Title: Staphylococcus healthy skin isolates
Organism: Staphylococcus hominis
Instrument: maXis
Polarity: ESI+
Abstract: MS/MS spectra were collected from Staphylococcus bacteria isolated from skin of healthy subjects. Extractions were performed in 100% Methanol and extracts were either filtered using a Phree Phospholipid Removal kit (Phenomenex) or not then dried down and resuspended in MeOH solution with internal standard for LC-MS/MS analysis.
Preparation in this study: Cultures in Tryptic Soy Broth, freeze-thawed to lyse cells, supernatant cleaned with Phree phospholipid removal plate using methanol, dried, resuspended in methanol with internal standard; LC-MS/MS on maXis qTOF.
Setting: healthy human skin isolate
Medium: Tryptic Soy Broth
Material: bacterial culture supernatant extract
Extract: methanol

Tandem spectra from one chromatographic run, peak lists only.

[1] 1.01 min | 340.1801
+++ (>30%): 244.1290
++ (10-30%): 110.0720, 147.0762, 227.1018, 245.1305, 266.1242, 288.1099, 323.1466
+ (<10%): 130.0463, 155.0912, 186.0835, 188.0672, 226.1183, 228.0988, 248.1129, 249.0981, 260.1176, 267.1254, 289.1115, 299.1699, 305.1274, 306.1375, 324.1343

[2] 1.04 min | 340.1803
+++ (>30%): 227.1040, 244.1302, 266.1265
++ (10-30%): 110.0711, 147.0762, 245.1340, 288.1085, 305.1349, 323.1499
+ (<10%): 84.0427, 101.0732, 155.0918, 186.0882, 199.1054, 205.0962, 226.1166, 228.1075, 244.0866, 248.1158, 249.1005, 253.1667, 260.1074, 267.1278, 287.1248, 306.1161, 324.1459, 338.1345

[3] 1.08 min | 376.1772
+++ (>30%): 132.1028, 188.0708, 233.1277, 245.0795, 261.1250, 358.1590
++ (10-30%): 86.0988, 116.0706, 147.0750, 181.0594, 187.1121, 199.0712, 201.1269, 205.0995, 217.0819, 227.0685, 229.1178, 246.0833, 247.1242, 262.1270, 279.1363, 312.1566, 340.1499, 359.1638
+ (<10%): 136.0770, 206.1021, 233.0926, 300.1625

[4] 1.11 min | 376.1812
+++ (>30%): 188.0717, 205.0991, 217.0837, 233.1299, 245.0791, 261.1254, 376.1850
++ (10-30%): 116.0720, 132.0995, 201.1225, 229.1170, 247.1297, 262.1268, 279.1331, 312.1588, 358.1602
+ (<10%): 116.0554, 136.0727, 189.0765, 206.0987, 227.0588, 233.0965, 234.1261, 244.0932, 246.0796, 263.1580, 280.1361, 300.1604

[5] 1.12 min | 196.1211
+++ (>30%): 120.0820
+ (<10%): 103.0590, 120.0582, 120.1127, 124.1141, 127.0859, 130.0886, 178.0896, 181.1044

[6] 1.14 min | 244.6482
+++ (>30%): 84.0816, 129.1053, 130.0891, 147.1048, 183.1524, 217.1056, 217.1356, 226.1530, 243.1392
++ (10-30%): 91.0539, 104.0461, 112.1141, 132.0844, 143.0913, 147.0709, 158.0579, 167.1042, 172.0394, 172.0967, 173.0974, 173.1274, 183.0947, 183.2366, 189.0865, 199.1442, 201.1096, 209.1202, 242.1426

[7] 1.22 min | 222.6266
+++ (>30%): 84.0453, 115.0886, 130.0490, 173.1315, 201.1250
++ (10-30%): 102.0640, 147.0788, 166.0909, 176.0870, 177.1154, 185.1677, 213.1601
+ (<10%): 88.0300, 88.0372, 96.0805, 116.0637, 131.0562, 154.0573, 158.0691, 158.1118, 174.1246, 175.0972, 185.0874, 194.1262, 196.1207, 202.1280, 207.0611, 217.0740

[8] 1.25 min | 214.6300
+++ (>30%): 102.0570, 115.0855, 130.0479, 157.1347, 186.1314
++ (10-30%): 84.0445, 129.1063, 131.1127, 147.0654, 163.1146, 167.1244, 168.0686, 168.0996, 169.1367, 177.0994, 182.0813, 185.1197, 185.1417, 185.1577, 187.1073, 196.0812, 196.9841, 197.1290, 198.1003, 201.1278, 206.1199, 213.0891
+ (<10%): 198.0459

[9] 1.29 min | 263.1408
+++ (>30%): 157.1341, 185.1275, 244.1668, 263.1407
++ (10-30%): 86.0944, 245.0922
+ (<10%): 98.0631, 101.1057, 102.0495, 110.0744, 129.1052, 130.0677, 130.0911, 147.1130, 157.0842, 158.1341, 159.0903, 168.0828, 185.0850, 186.1304, 187.1101, 188.0725, 195.1151, 209.1073, 211.1429, 213.1227, 244.1073, 246.0964

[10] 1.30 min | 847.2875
+++ (>30%): 807.9961, 847.2795
++ (10-30%): 229.1568, 241.0848, 244.1306, 259.1059, 276.1244, 282.1098, 328.1208, 345.1460, 428.2490, 444.2444, 474.1977, 582.3261, 603.2394, 749.3033
+ (<10%): 165.1042, 181.0669, 258.1099, 310.1001, 456.1581, 584.3352, 585.2310, 588.3024, 604.2332, 615.2626, 750.3119, 807.9395

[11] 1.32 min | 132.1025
+++ (>30%): 132.1005
++ (10-30%): 86.0978

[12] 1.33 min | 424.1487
+++ (>30%): 84.0447, 102.0540, 120.0809, 130.0513, 147.0777, 241.0758, 244.1339, 276.1181, 277.1049, 277.1378, 345.1588
++ (10-30%): 148.0650, 156.0703, 165.0979, 167.0873, 171.1127, 197.1216, 212.1013, 223.1098, 229.1583, 230.1405, 231.1729, 249.1578, 259.0997, 302.1807, 309.1202, 411.1784, 422.2061

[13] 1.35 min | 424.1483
+++ (>30%): 120.0812, 147.0775, 223.1121, 229.1221, 229.1598, 230.1233, 231.1780, 244.1281, 249.1184
++ (10-30%): 87.1025, 102.0549, 130.0524, 183.1095, 195.0767, 197.1298, 211.1061, 212.1034, 225.1445, 233.0853, 241.0719, 258.0938, 261.1393, 277.1346, 281.1967, 326.1453, 337.1072, 345.1580, 406.1753

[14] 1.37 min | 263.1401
+++ (>30%): 157.1341, 185.1248, 244.1669, 263.1391
++ (10-30%): 86.0973, 187.1096
+ (<10%): 110.0739, 129.1051, 132.0791, 132.0981, 138.0587, 147.1133, 150.0580, 155.1179, 158.1377, 159.0976, 162.0784, 167.0868, 183.1118, 188.0721, 199.1242, 210.1409, 217.1336, 226.1513, 227.1373, 230.1533, 245.0957, 245.1643

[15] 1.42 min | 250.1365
+++ (>30%): 110.0703, 120.0804, 156.0732, 219.1525
++ (10-30%): 105.0214, 122.0774, 130.0403, 156.0160, 163.1274, 167.0505, 169.1351, 178.1335, 188.0386, 195.1585, 222.1747, 232.0407, 235.1161, 247.1440, 248.1454
+ (<10%): 111.0541, 116.0666, 121.0794, 175.1177, 177.0667, 184.0666, 231.1268, 236.1227, 237.1190

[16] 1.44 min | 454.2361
+++ (>30%): 229.1179, 244.1294, 436.2311
++ (10-30%): 147.0768, 183.1121, 211.1081, 215.1387, 228.1342, 229.1536, 266.1263, 323.1452
+ (<10%): 110.0704, 118.0868, 212.1034, 227.1044, 245.1315, 249.1006, 263.1403, 288.1158, 305.1382, 306.1173, 340.1812, 340.6847, 341.1763, 408.1852, 408.2328, 437.2354, 438.2451

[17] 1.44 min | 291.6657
+++ (>30%): 86.0924, 100.1124, 108.0563, 129.1009, 133.0657, 139.1208, 159.0972, 166.0618, 181.0549, 181.1045, 182.0881, 188.0725, 195.0752, 201.1031, 205.0953, 215.1407, 219.1584, 221.1755, 240.1357, 244.1587, 245.1511, 247.1145, 247.1504, 249.1487, 252.1185, 275.1453, 287.1942, 290.0991

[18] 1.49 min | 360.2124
+++ (>30%): 116.0674, 129.1049, 199.1857, 227.1761, 360.2172
++ (10-30%): 86.0962, 132.1013, 133.0599, 144.0838, 175.0860, 176.1247, 199.1623, 200.1800, 203.1042, 207.1456, 211.1181, 219.0728, 226.1231, 227.1416, 228.1786, 229.1162, 231.0959, 246.1471, 247.1327, 251.1524, 322.1824, 358.1402, 358.2057

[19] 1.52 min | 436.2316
+++ (>30%): 203.1020, 244.1293
++ (10-30%): 245.1335, 428.2542, 436.2260
+ (<10%): 102.0546, 143.1212, 147.0763, 167.0940, 173.1307, 192.0699, 203.0490, 203.0679, 204.1067, 207.1180, 217.1178, 226.1315, 227.1039, 228.1056, 230.1118, 233.1212, 235.1084, 246.1386, 249.1078, 264.1291, 266.1279, 429.2472, 434.2312

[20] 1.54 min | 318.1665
+++ (>30%): 187.0752
++ (10-30%): 101.0742, 118.0860, 129.0998, 130.0770, 132.0661, 138.0489, 144.0583, 157.1019, 159.0790, 169.1060, 169.1469, 171.0845, 171.1452, 173.1349, 175.1294, 187.0462, 188.0852, 201.1217, 202.1273, 217.1395, 218.1101, 219.0563, 245.0964, 256.1482, 282.1557, 316.1984, 318.1687

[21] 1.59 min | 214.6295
+++ (>30%): 130.0515, 185.1274
++ (10-30%): 84.0443, 102.0575, 115.0878, 157.1318
+ (<10%): 86.0981, 101.0676, 102.0376, 110.0733, 112.0425, 116.0632, 129.0679, 130.0175, 147.0430, 147.0801, 166.1229, 168.0759, 168.1091, 170.1562, 181.0967, 183.1533, 185.1732, 186.1336, 194.1207, 197.1287, 202.0893, 213.1166

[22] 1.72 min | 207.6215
+++ (>30%): 130.0502
++ (10-30%): 84.0466, 115.0891, 143.1153, 171.1142
+ (<10%): 84.0288, 124.0776, 130.0239, 131.0506, 132.0535, 132.0853, 138.1254, 139.0872, 143.0925, 144.1202, 147.0813, 166.1027, 166.1244, 170.0571, 172.1161, 179.1241, 194.1149, 195.1172, 199.0542, 199.1140

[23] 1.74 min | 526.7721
+++ (>30%): 110.0724, 203.1025, 223.1547, 244.1299, 244.1638, 341.2196, 526.7720
++ (10-30%): 169.1317, 178.1310, 201.1193, 211.1402, 213.1243, 227.1122, 230.1161, 240.1366, 244.0893, 251.1479, 286.1745, 302.1383, 318.1296, 327.1640, 361.2017, 362.2042, 366.2135, 414.2301, 483.2160, 484.1983, 525.1947

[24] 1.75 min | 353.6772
+++ (>30%): 127.0888, 175.0900, 203.0850, 260.1962
++ (10-30%): 106.0375, 129.0977, 159.0780, 166.0857, 167.0808, 176.0943, 182.0820, 186.0579, 187.0739, 199.0760, 204.1093, 223.1572, 227.0704, 235.1101, 244.1332, 245.0748, 251.1488, 352.1510
+ (<10%): 104.0536, 110.0714, 147.0758, 191.1182, 201.1243, 233.1009

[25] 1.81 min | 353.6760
+++ (>30%): 127.0873, 175.0898, 203.0846, 260.1956
++ (10-30%): 130.0856, 245.0760
+ (<10%): 102.0585, 104.0481, 110.0728, 128.0880, 129.0996, 147.1066, 166.0856, 176.0919, 181.0581, 188.0739, 197.1236, 199.0714, 201.1236, 202.1283, 233.0964, 235.1078, 236.1046, 242.1856, 261.0930, 261.2010, 352.1512, 353.6742

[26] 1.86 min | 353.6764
+++ (>30%): 86.0944, 110.0709, 120.0785, 127.0855, 129.0999, 175.0889, 201.1193, 203.0843, 207.1135, 235.1067, 260.1966
++ (10-30%): 102.0530, 104.0529, 130.0782, 133.0571, 136.0761, 147.1164, 159.0963, 171.1124, 217.0834, 217.1360, 226.1200, 227.0676, 231.1251, 244.1665, 253.1239, 261.0854, 352.1544

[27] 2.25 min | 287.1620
+++ (>30%): 116.0713, 214.1305
+ (<10%): 86.0978, 117.0757, 120.0807, 155.0825, 169.1084, 171.1121, 186.1348, 197.1037

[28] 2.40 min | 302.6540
+++ (>30%): 116.0715, 227.1050, 261.1234
++ (10-30%): 102.0591, 136.0758, 143.1204, 159.0931, 160.0956, 169.1346, 171.1108, 197.1276, 233.1270, 240.1434, 257.1665, 285.1263
+ (<10%): 100.0856, 117.0758, 119.0505, 143.1045, 170.0557, 170.1299, 209.0813, 212.1477, 244.0955, 262.1255, 265.1141, 286.1249, 301.1210

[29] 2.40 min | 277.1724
+++ (>30%): 84.0471, 106.0429, 125.0525, 130.0504, 136.0775, 169.1313, 171.1185, 172.1145, 183.1389, 187.0930, 190.1415, 197.1578, 202.0885, 211.1487, 212.1505, 213.0887, 227.1022, 229.1353, 230.1404, 231.1529, 244.1318, 246.1757, 247.0745, 254.1443, 275.1507
++ (10-30%): 110.0679, 112.0570, 120.0805

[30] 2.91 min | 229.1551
+++ (>30%): 229.1567
++ (10-30%): 108.0074, 181.0966, 213.0987
+ (<10%): 212.1164

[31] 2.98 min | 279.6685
+++ (>30%): 120.0812, 166.0861, 171.1492, 199.1461
++ (10-30%): 167.0858, 182.1164, 197.1281, 263.1381
+ (<10%): 86.0941, 98.0582, 103.0549, 121.0908, 122.0819, 167.1203, 169.1328, 172.1500, 180.0989, 181.1317, 183.1344, 183.1556, 195.1171, 200.0793, 200.1472, 201.1539, 225.1186, 248.1755, 264.1326, 268.1683

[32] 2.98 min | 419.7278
+++ (>30%): 230.1135, 231.0988
++ (10-30%): 183.1492, 217.1327, 252.1344, 365.2139
+ (<10%): 104.0385, 116.0694, 155.0808, 169.1316, 171.1507, 183.1082, 185.0892, 198.1261, 199.1260, 213.0928, 214.0925, 223.1465, 232.1139, 235.1421, 245.1184, 250.0846, 293.1371, 337.1974, 337.2268, 366.2297, 399.2011, 417.2206

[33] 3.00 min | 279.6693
+++ (>30%): 120.0813, 166.0848, 171.1509, 199.1429
++ (10-30%): 121.0856, 167.0869, 167.1185, 183.1360, 195.1101, 263.1338, 266.1832
+ (<10%): 103.0513, 145.1679, 149.0549, 155.1180, 166.0362, 167.0430, 169.1169, 169.1346, 170.1355, 172.1467, 180.1034, 183.1174, 197.1194, 200.1052, 235.1083, 252.1894, 264.1457

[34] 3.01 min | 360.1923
+++ (>30%): 116.0678, 199.1880, 227.1732, 230.1127, 263.1357
++ (10-30%): 118.0840, 133.0632, 140.1094, 167.0789, 167.1110, 177.0272, 187.1255, 197.1288, 199.1252, 199.1644, 207.0890, 213.1283, 222.0777, 227.1500, 228.1700, 230.0491, 245.1948, 280.2051, 298.1934, 316.0550, 321.1147, 349.1934, 358.2125

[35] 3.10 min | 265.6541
+++ (>30%): 120.0833, 127.0850, 132.1060, 155.0858, 183.1465, 217.1292, 229.1558, 256.1445
++ (10-30%): 86.0854, 86.0961, 120.0627, 137.0372, 155.0616, 156.0725, 172.1068, 220.1313, 224.0802, 227.1578, 229.1176, 252.0948, 252.1355, 263.1314
+ (<10%): 138.0747, 166.0893, 217.0521, 245.1163, 245.1394, 261.1518

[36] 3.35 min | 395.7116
+++ (>30%): 120.0824, 217.1336, 229.1546, 261.1237
++ (10-30%): 116.0681, 136.0771, 155.0839, 203.0830, 227.1112, 233.0679, 233.1276, 234.1357, 237.1321, 245.1252, 290.1513, 383.2243, 394.1794
+ (<10%): 86.0970, 183.1100, 217.0900, 218.1388, 230.1594, 246.1236, 252.1357, 257.1312, 268.1753, 326.1746, 390.1752

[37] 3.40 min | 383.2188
+++ (>30%): 116.0718
++ (10-30%): 229.1524, 255.1618
+ (<10%): 117.0741, 119.0926, 120.0764, 130.0554, 134.0454, 173.1292, 185.1611, 205.0980, 211.1433, 213.1224, 215.1469, 239.1342, 251.1417, 256.1709, 263.1401, 266.1254, 275.1418, 283.1600, 286.1767, 295.1725, 299.1502, 300.1505, 324.1192, 345.1210, 368.2487

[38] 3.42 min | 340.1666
+++ (>30%): 234.1237, 340.1654
+ (<10%): 86.0997, 107.0259, 120.0645, 163.0796, 168.0529, 172.0484, 172.1211, 216.1292, 219.1104, 225.1351, 231.1176, 233.1131, 235.1246, 240.0814, 243.1119, 334.2095

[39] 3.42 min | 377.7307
+++ (>30%): 229.1538, 263.1296, 296.1970
++ (10-30%): 112.0815, 116.0723, 118.0887, 164.0815, 169.0876, 169.1356, 183.1510, 197.1253, 201.1198, 217.0427, 217.1316, 225.1191, 229.1112, 230.1156, 241.1786, 245.1294, 255.1742, 282.1932, 284.1274, 290.1395, 331.1411, 344.1775, 360.1851, 362.2182, 376.2301

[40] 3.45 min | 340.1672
+++ (>30%): 234.1273, 340.1705
++ (10-30%): 139.0538, 148.0780, 178.0442, 183.0380, 183.1534, 188.0627, 196.1001, 197.1029, 205.2096, 214.0901, 216.1235, 229.1626, 234.0989, 235.1284, 239.1428, 244.1308, 249.1483, 293.1450, 309.1069, 310.2323, 314.1806, 314.1992, 338.2152
+ (<10%): 179.1127, 185.0817, 211.0395

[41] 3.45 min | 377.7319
+++ (>30%): 229.1572, 263.1407, 360.1931
++ (10-30%): 132.0807, 136.0966, 138.1247, 139.0871, 140.0880, 181.1050, 197.1323, 198.1188, 199.1402, 211.1416, 229.1185, 237.0713, 239.1945, 244.1234, 245.1261, 248.1559, 261.0912, 265.1711, 284.1534, 288.2018, 330.1176, 358.1719, 369.2337, 371.1830, 376.2049

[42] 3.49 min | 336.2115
+++ (>30%): 120.0823, 132.1038, 171.1494, 197.1301, 199.1489
++ (10-30%): 86.0978, 126.0573, 133.1068, 195.1139, 217.1347, 280.1704, 294.1815, 297.1967, 314.1914
+ (<10%): 86.0829, 103.0527, 118.0912, 122.0926, 163.0800, 167.1204, 172.1575, 183.1315, 206.0577, 245.1217, 270.1602, 279.1747, 296.2007, 315.1891

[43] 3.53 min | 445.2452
+++ (>30%): 136.0753, 217.1337, 229.1549, 235.1451, 263.1401, 383.2280
++ (10-30%): 155.0837, 245.1268, 264.1408, 286.1762, 384.2297, 399.2016
+ (<10%): 86.0977, 116.0686, 137.0797, 183.1505, 230.1546, 236.1514, 246.1291, 252.1360, 254.1519, 261.1254, 263.1040, 314.1820, 360.1219, 360.1959, 400.1996, 417.2053

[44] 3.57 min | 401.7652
+++ (>30%): 229.1554, 251.1483
++ (10-30%): 110.0711, 223.1562, 230.1616, 234.1279, 261.1318, 364.2288, 376.1984
+ (<10%): 86.0929, 116.0715, 166.0578, 183.1529, 211.1444, 215.1433, 221.1026, 233.1375, 235.1238, 244.0961, 244.1337, 249.0964, 252.1414, 252.1534, 279.1463, 336.2124, 365.2430, 377.1974, 401.7615

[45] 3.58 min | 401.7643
+++ (>30%): 229.1562, 251.1500, 364.2296
++ (10-30%): 166.0627, 183.1490, 223.1527, 230.1613, 234.1256, 250.1029, 252.1567, 261.1301, 279.1401, 291.2246, 376.1974
+ (<10%): 116.0588, 118.0849, 132.1048, 211.1465, 231.1645, 233.1464, 242.1245, 247.1074, 252.1368, 267.1426, 320.2107, 324.2448, 347.1990, 377.1997

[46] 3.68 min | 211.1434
+++ (>30%): 211.1404
++ (10-30%): 167.0611, 192.0572
+ (<10%): 150.0894

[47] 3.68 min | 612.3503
+++ (>30%): 229.1550, 230.1122, 245.1138, 287.1526
++ (10-30%): 116.0712, 174.0660, 197.1304, 199.1430, 211.1433, 213.0896, 259.1575, 288.1450, 373.1797, 395.2607, 612.3488
+ (<10%): 213.1251, 215.1347, 217.1264, 227.0976, 246.1119, 259.1025, 288.1186, 296.1996, 326.2003, 342.1892, 344.1818, 427.2560, 583.3205

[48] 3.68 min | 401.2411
+++ (>30%): 116.0701, 229.1621, 362.1790
++ (10-30%): 117.0772, 118.0804, 132.1005, 138.0899, 147.0797, 166.0974, 175.1080, 183.1503, 185.1283, 186.1369, 214.1533, 215.0599, 222.1094, 225.1112, 226.1189, 242.1533, 245.1164, 251.1501, 284.2093, 298.1696, 334.1839, 362.1132, 363.1880, 372.1939, 377.1035

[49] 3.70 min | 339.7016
+++ (>30%): 116.0704, 212.1171, 325.1989
++ (10-30%): 117.0740, 185.1037, 195.0860, 213.1183
+ (<10%): 163.1050, 168.0793, 183.0915, 183.1411, 196.0991, 197.1058, 207.1127, 212.0726, 223.0852, 229.1539, 233.0893, 233.1421, 238.1256, 240.1129, 253.1558, 257.1268, 280.1822, 281.1865, 326.2130, 336.1742, 338.1523

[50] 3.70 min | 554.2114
+++ (>30%): 229.1552, 245.1128, 554.2153
++ (10-30%): 116.0679, 227.1004, 244.1260, 307.1333, 324.1581, 326.2071, 327.2132, 407.1585, 552.3239, 552.3692
+ (<10%): 116.0337, 180.0958, 199.1380, 200.1389, 211.1413, 215.1369, 228.1300, 230.0925, 244.1050, 245.0657, 246.1126, 282.1142, 342.1854, 408.1651, 535.2736

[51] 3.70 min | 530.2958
+++ (>30%): 229.1543, 530.2977
++ (10-30%): 116.0701, 117.0747, 155.0855, 200.1444, 215.1359, 226.1145, 226.1605, 229.1064, 230.1330, 230.1602, 244.1301, 244.1722, 284.1248, 284.1462, 325.1909, 341.1470, 342.1754, 376.2254, 383.2278
+ (<10%): 169.1153, 211.1403, 245.1306, 302.1515, 303.1355, 343.1917, 455.2646
